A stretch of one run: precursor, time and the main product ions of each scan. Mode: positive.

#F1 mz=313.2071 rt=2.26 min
strong (>30%): 91.0552 149.0236 205.0852 295.1953
weak (<5%): 65.0402 100.1146 214.1558 235.1432 239.0667

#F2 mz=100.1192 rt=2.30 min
strong (>30%): 55.0581 83.0877
weak (<5%): 53.0426

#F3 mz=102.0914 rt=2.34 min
strong (>30%): 60.0474 102.0929
medium (5-30%): 58.0677 60.0839 74.0987

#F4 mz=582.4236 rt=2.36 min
strong (>30%): 524.3698
medium (5-30%): 184.0723 506.3576 582.4232

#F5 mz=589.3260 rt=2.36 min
strong (>30%): 589.3265
medium (5-30%): 59.0633
weak (<5%): 487.2785 531.2712 547.3569 587.5766

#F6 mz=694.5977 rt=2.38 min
strong (>30%): 694.5968
medium (5-30%): 100.1122 579.5345 634.4409
weak (<5%): 83.0872 184.0738 279.2329 595.4964 633.4363

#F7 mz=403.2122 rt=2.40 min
strong (>30%): 403.2134
medium (5-30%): 185.0820 321.2112 343.2033
weak (<5%): 129.0194 129.0343 139.0042 205.1996 217.0309 259.1580 273.1033 305.2452 329.1604 361.2203 385.2874

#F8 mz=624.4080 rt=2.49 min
strong (>30%): 624.4112
medium (5-30%): 59.0636 525.3767
weak (<5%): 100.1126 184.0748 185.0781 459.2231 479.2039 504.2970 506.3056 520.2686 524.3688 561.4938 562.3131 564.1625 564.4595 607.4679 607.4939

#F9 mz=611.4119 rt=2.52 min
strong (>30%): 611.4154
medium (5-30%): 524.3688 558.4549 576.4712 594.4766
weak (<5%): 59.0640 279.2326 280.2371 295.2310 296.2287 297.2362 315.2509 404.3517 491.3529 506.3653 557.4495 567.2576 594.4556

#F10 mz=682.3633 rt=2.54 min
strong (>30%): 682.3611
medium (5-30%): 581.2401 637.3033
weak (<5%): 525.1790

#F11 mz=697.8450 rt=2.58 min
strong (>30%): 581.2393 637.3022 638.3063 659.2847
medium (5-30%): 525.1777 582.2403 697.8465
weak (<5%): 100.1130 638.1594

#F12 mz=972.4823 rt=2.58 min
strong (>30%): 637.3032
medium (5-30%): 581.2405 654.3303 972.4769

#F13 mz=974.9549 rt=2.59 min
strong (>30%): 637.3036 659.2864 974.9552
medium (5-30%): 581.2402 638.3032 639.3095 654.3299
weak (<5%): 640.3131 655.3376 966.4362

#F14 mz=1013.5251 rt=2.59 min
strong (>30%): 637.3035 736.4078 1013.5156
medium (5-30%): 581.2395 654.3276 974.9257

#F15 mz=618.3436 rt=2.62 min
strong (>30%): 88.1133 531.2732
medium (5-30%): 88.0769 119.0859 263.1267 397.2007 411.1795
weak (<5%): 133.0662 307.1190

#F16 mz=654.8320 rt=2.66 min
strong (>30%): 581.2419 637.3041 638.3086
medium (5-30%): 525.1801 582.2458
weak (<5%): 337.0228 393.0865

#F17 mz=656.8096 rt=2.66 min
strong (>30%): 583.2500 637.3008 639.3057
medium (5-30%): 527.1858 581.2446 582.2460 654.3262 656.8073
weak (<5%): 393.0895 525.1789 640.3160

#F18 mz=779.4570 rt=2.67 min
strong (>30%): 143.1539
medium (5-30%): 143.1180 637.2914 659.2866 719.2812 719.3162 719.3704 719.4148 737.2894 738.2416 762.3858
weak (<5%): 142.1344 553.2605 659.3151 674.2075 735.3851 735.5382 762.3505

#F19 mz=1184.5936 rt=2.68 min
strong (>30%): 531.2724 1184.5948
medium (5-30%): 397.2010 548.2988 637.3020 654.3287

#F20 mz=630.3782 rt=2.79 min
strong (>30%): 100.1135 531.2734 630.3767
medium (5-30%): 119.0863 133.0653 263.1284 397.2015 411.1803
weak (<5%): 307.1172

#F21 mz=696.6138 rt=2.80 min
strong (>30%): 696.6095
medium (5-30%): 100.1132 309.2785
weak (<5%): 59.0641 83.0881 281.2451 299.2599 317.2665 579.5001 581.5402 597.5122 636.3922 636.4556 637.3038 679.5009

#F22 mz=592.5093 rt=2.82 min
strong (>30%): 433.1524 557.4545 575.4651
medium (5-30%): 279.2322 377.0920 389.3429 403.3565 475.3776 521.4337 539.4434
weak (<5%): 265.2162 291.2315 461.3622 575.2922

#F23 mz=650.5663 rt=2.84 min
strong (>30%): 650.5708
medium (5-30%): 100.1133 184.0725 370.1919 590.4124
weak (<5%): 59.0618 74.0978 83.0872 88.1151 352.1731 528.4340 533.4490 551.4517 563.3952 572.3484 614.4016 615.4866 648.5060

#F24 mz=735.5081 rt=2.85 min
strong (>30%): 617.1711 735.5058
medium (5-30%): 100.1138 616.1714 617.1956 631.3284 673.3714 673.4031 675.2369 675.3734 675.3957 717.4003
weak (<5%): 205.1677 615.2555 631.2664 675.2621 699.3769 718.4675

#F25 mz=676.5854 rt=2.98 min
strong (>30%): 676.5815
medium (5-30%): 100.1127 616.1751
weak (<5%): 83.0859 101.1151 132.1386 184.0723 541.4692 557.1591 559.4701 577.4794 616.4243 617.1723

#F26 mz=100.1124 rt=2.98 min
strong (>30%): 55.0580 83.0880 100.1144
weak (<5%): 53.0427

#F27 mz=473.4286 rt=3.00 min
strong (>30%): 88.0778 88.1136 473.4254
medium (5-30%): 59.0641 420.3921
weak (<5%): 97.1053 305.1549 305.1895

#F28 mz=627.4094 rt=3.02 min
strong (>30%): 219.1744 627.4153
medium (5-30%): 610.4014
weak (<5%): 434.3740

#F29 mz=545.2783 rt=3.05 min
strong (>30%): 229.0014 435.1668 545.2783
medium (5-30%): 119.0869 165.0299 183.0411 321.2388 379.1074 397.1898 485.1956
weak (<5%): 397.2117 409.1939 439.2006 527.4873

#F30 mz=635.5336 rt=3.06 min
strong (>30%): 635.5307
medium (5-30%): 59.0631
weak (<5%): 100.1111 101.1087 329.2403 353.1958 355.2165 553.2592 575.3865 633.5093

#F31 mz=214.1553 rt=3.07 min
strong (>30%): 113.0342 155.0805 197.1269 214.1531
medium (5-30%): 85.0415 113.0479 127.0851 154.9820 197.0906
weak (<5%): 84.0848 102.0910 113.9893 128.0887 155.0110 179.1051

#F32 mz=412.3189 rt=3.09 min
strong (>30%): 100.1132 352.3120
medium (5-30%): 275.2616 330.2480 351.3063 371.1648 412.3132
weak (<5%): 83.0868 377.3267

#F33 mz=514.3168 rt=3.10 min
strong (>30%): 514.3166
medium (5-30%): 100.1136 119.0844 207.0605 303.1227 321.1343 415.2174
weak (<5%): 83.0857 151.1462 153.0941 168.9898 275.1183 275.1335 281.2517 328.1989 458.1396 461.3890 497.3017

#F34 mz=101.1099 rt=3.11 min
strong (>30%): 56.0614 84.0906 101.1132
medium (5-30%): 55.0572 59.0638
weak (<5%): 54.0512 60.0476 83.0852 84.1165

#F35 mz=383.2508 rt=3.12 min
strong (>30%): 323.2254 383.2518

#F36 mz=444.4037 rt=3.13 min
strong (>30%): 323.2262 324.2288
medium (5-30%): 100.1132 309.2086 310.2131 384.2497 384.2828 444.3994

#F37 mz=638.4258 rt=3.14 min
strong (>30%): 638.4250
medium (5-30%): 59.0629 621.3087
weak (<5%): 100.1152 184.0732 279.2306 475.2932 526.1798 553.2602 575.3946 581.2293 582.2167 582.2377 593.3554 603.5067 621.5231

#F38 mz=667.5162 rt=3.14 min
strong (>30%): 667.5150
medium (5-30%): 309.2086 323.2241 607.4955
weak (<5%): 383.2458

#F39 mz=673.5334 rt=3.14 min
strong (>30%): 329.2421 673.5322
medium (5-30%): 367.2815 389.2599 613.4973

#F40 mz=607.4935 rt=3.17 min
strong (>30%): 323.2241 607.4964
weak (<5%): 431.3923

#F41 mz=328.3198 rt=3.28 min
strong (>30%): 100.1116 311.2976 328.3238
medium (5-30%): 83.0866 88.0789 88.1141 123.1201 137.0219 153.0682 187.1424 215.0230 229.1089 241.1188 242.1568 285.1688 293.2986 311.1794 311.2691

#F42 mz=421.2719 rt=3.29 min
strong (>30%): 169.0252 421.2711
medium (5-30%): 112.9991 256.9996 322.2219
weak (<5%): 100.1163 143.1550 274.1012 300.9878 326.0385 361.0513 386.3380 403.3307

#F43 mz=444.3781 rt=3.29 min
strong (>30%): 59.0635 444.3793
medium (5-30%): 324.2285 381.3754 399.2494
weak (<5%): 100.1133 310.2147 315.1802 323.2301 363.3660 384.2753 409.3671 427.3113

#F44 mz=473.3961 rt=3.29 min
strong (>30%): 88.0768 88.1130 413.2618 473.3944
medium (5-30%): 59.0643 70.0640 301.1274 353.2270 353.2415 390.2845 413.2154 414.2818

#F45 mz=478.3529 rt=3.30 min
strong (>30%): 88.1129
medium (5-30%): 88.0765 478.3463
weak (<5%): 391.2807

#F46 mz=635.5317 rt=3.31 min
strong (>30%): 635.5357
medium (5-30%): 59.0642
weak (<5%): 100.1153 355.2139 531.2429 548.3937 575.2936 575.3928 577.4606 599.3885 618.4371 633.4948

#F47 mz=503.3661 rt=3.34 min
strong (>30%): 503.3697
medium (5-30%): 100.1123 323.2274 383.2500 443.2635 485.3508
weak (<5%): 101.1150 120.0917 290.1794 309.2095 383.2787 443.2942 443.3574 486.3471

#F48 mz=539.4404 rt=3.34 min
strong (>30%): 539.4421
medium (5-30%): 59.0642 479.1966 481.2187
weak (<5%): 119.0815 323.2173 481.3627 504.3982 521.4349

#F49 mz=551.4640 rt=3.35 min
strong (>30%): 431.2485 497.4419 515.4392 533.4600 551.4586
medium (5-30%): 265.2191 279.2294 321.2841 439.1536 491.2496 491.2596 491.3492 516.4642 534.2889 534.4657
weak (<5%): 59.0624 109.1004 516.4401

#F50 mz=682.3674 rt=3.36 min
strong (>30%): 637.3398 682.3675
weak (<5%): 59.0630 353.1861 525.2218 581.2736 665.3411

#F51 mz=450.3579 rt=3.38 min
strong (>30%): 59.0641 349.2433 391.2690 409.3598 415.3567 433.3664
medium (5-30%): 60.0647 60.0836 88.1109 100.1132 127.0850 149.0188 351.3416 367.1886 367.2039 397.3316 409.2813 433.3456

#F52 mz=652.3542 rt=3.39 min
strong (>30%): 652.3450
medium (5-30%): 88.1133 565.2471
weak (<5%): 88.0763 100.1142 101.1161 279.1103 532.1478 565.2113 592.2005 650.2663

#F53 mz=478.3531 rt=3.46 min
strong (>30%): 88.1133 478.3536
medium (5-30%): 88.0767

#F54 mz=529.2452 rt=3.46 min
strong (>30%): 256.2617
medium (5-30%): 113.0987 390.8933

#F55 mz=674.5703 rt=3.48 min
strong (>30%): 674.5677
medium (5-30%): 100.1134 279.2280 575.4728 616.1767
weak (<5%): 83.0881 144.1167 378.3309 506.1897 545.3133 549.0275 557.1598 575.3471 575.3750 614.1709 614.1884 615.4206 638.4327

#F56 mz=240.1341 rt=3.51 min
strong (>30%): 127.0861 240.1345
medium (5-30%): 85.0415 149.0240 181.0666 195.1189 198.0915 198.1334
weak (<5%): 128.0536 139.0525 155.0406 155.0846 156.0445 157.0948 157.1426 180.9748 181.0941 199.0005

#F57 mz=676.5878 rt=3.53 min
strong (>30%): 676.5812
medium (5-30%): 100.1132 616.1734 616.4310
weak (<5%): 184.0677 279.2278 279.2394 378.3282 557.1620 559.4724 577.3728 577.4704 577.4858 617.1667

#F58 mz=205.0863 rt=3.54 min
strong (>30%): 84.9983 103.0069 118.0847 118.0935 128.9558 132.0758 135.0942 145.0126 145.0543 169.9624
medium (5-30%): 79.0621 121.0406 144.9837 146.9370 147.0816 160.9507 170.0844 188.0041

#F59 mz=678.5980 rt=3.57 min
strong (>30%): 678.5995
medium (5-30%): 100.1127 618.3891 618.4405
weak (<5%): 101.1189 184.0754 561.4861 579.3309 579.4862 580.5301 600.4340 617.1935 618.1772 618.2094 661.3121 661.3770 661.4797 676.4590

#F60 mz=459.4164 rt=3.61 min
strong (>30%): 59.0625 459.4150
medium (5-30%): 69.0487 88.1174 100.1095 441.2454
weak (<5%): 145.1035 367.2397

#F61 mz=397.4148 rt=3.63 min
strong (>30%): 100.1128 337.2406 397.4160
medium (5-30%): 83.0879 298.3133
weak (<5%): 55.0581 285.1682

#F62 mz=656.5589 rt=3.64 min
strong (>30%): 656.5560
medium (5-30%): 100.1129 596.4050 639.3163
weak (<5%): 83.0891 88.1140 119.0798 266.1691 557.4548 569.3848 583.2340 583.2605 591.3729 597.4006 638.4521 639.3593

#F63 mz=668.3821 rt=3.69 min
strong (>30%): 651.3558
medium (5-30%): 595.2961 668.3777
weak (<5%): 353.1898 569.3810

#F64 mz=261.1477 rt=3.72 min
strong (>30%): 98.9757 160.0342
medium (5-30%): 54.9936 99.9807 139.9999 141.0036 141.0362 158.9965 159.0302 201.0633 220.0484
weak (<5%): 159.9990 201.0449

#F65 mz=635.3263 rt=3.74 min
strong (>30%): 635.3253
medium (5-30%): 59.0633 523.2059 575.3209 579.2509 579.2703
weak (<5%): 163.1102 219.1764 223.0483 250.1741 271.2108 279.1122 361.0850 467.1336 557.3166 573.1815 618.1651 633.3288

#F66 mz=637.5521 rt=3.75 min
strong (>30%): 637.5441
medium (5-30%): 59.0625 100.1135 101.1188 581.2398 601.4259
weak (<5%): 83.0869 143.1211 143.1530 386.2872 403.2900 404.3170 525.1583 577.3945 577.4250 579.4787 601.3963 601.4407

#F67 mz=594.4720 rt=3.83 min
strong (>30%): 594.4733
medium (5-30%): 100.1129 279.2322 559.4708 577.4836
weak (<5%): 83.0857 119.0874 195.1303 263.2353 405.3738 435.3439 457.0036 477.3919 523.4385 541.4657 577.2803 577.3624 592.5859

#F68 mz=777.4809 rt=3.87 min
strong (>30%): 219.1730 524.2742 616.1564 617.1798 618.1589 630.3198 648.3288
medium (5-30%): 179.1008 592.2510 616.1799 618.2134 648.3017 715.3325 717.2606 717.3777 717.4307 733.3466 759.4888

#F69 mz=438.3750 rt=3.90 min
strong (>30%): 239.1479 393.2894 397.2856 421.3550
medium (5-30%): 89.0585 100.1134 127.0836 133.0850 149.0213 150.0286 167.0337 169.0349 253.1269 280.1688 392.2885 397.3011 403.3467 421.3212

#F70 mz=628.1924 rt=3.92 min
strong (>30%): 355.0685 371.1016 445.1173 628.1940
medium (5-30%): 207.0332 223.0640 266.9974 281.0511 297.0780 341.0183 429.0867 593.1506
weak (<5%): 529.2841 611.1686 611.3027

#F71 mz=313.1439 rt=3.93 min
strong (>30%): 91.0551 149.0233 205.0845 313.1443
weak (<5%): 100.1128 121.0294 212.1369

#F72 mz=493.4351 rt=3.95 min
strong (>30%): 100.1134 102.1284
medium (5-30%): 59.0647 101.1153 103.0893 103.1327 308.1143 363.1692 364.1746 420.2366 434.3080 476.2958 476.3168
weak (<5%): 149.0219 394.2556 419.2352 433.1549 476.1798

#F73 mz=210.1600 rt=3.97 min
strong (>30%): 126.0640 168.1110 193.1402 210.1573
medium (5-30%): 59.0549 82.0684 84.0808 85.0382 109.0412 149.0242 150.0214 152.0485 168.0750
weak (<5%): 68.0201 125.0668 151.0859

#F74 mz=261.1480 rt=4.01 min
strong (>30%): 98.9771 99.9824 140.0026 141.0097 160.0371
medium (5-30%): 54.9902 88.0802 159.0028 159.0279 159.0392 160.0027 170.1345 177.0762 200.0629 201.0270 201.0670 220.0947
weak (<5%): 158.9902

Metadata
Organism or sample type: Homo sapiens
Study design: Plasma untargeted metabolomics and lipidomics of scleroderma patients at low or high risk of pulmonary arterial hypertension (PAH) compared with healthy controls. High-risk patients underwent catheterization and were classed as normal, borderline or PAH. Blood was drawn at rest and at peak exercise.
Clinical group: scleroderma, high risk, borderline pulmonary pressures
Method: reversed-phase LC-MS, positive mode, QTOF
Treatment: rest
Material: plasma
Project: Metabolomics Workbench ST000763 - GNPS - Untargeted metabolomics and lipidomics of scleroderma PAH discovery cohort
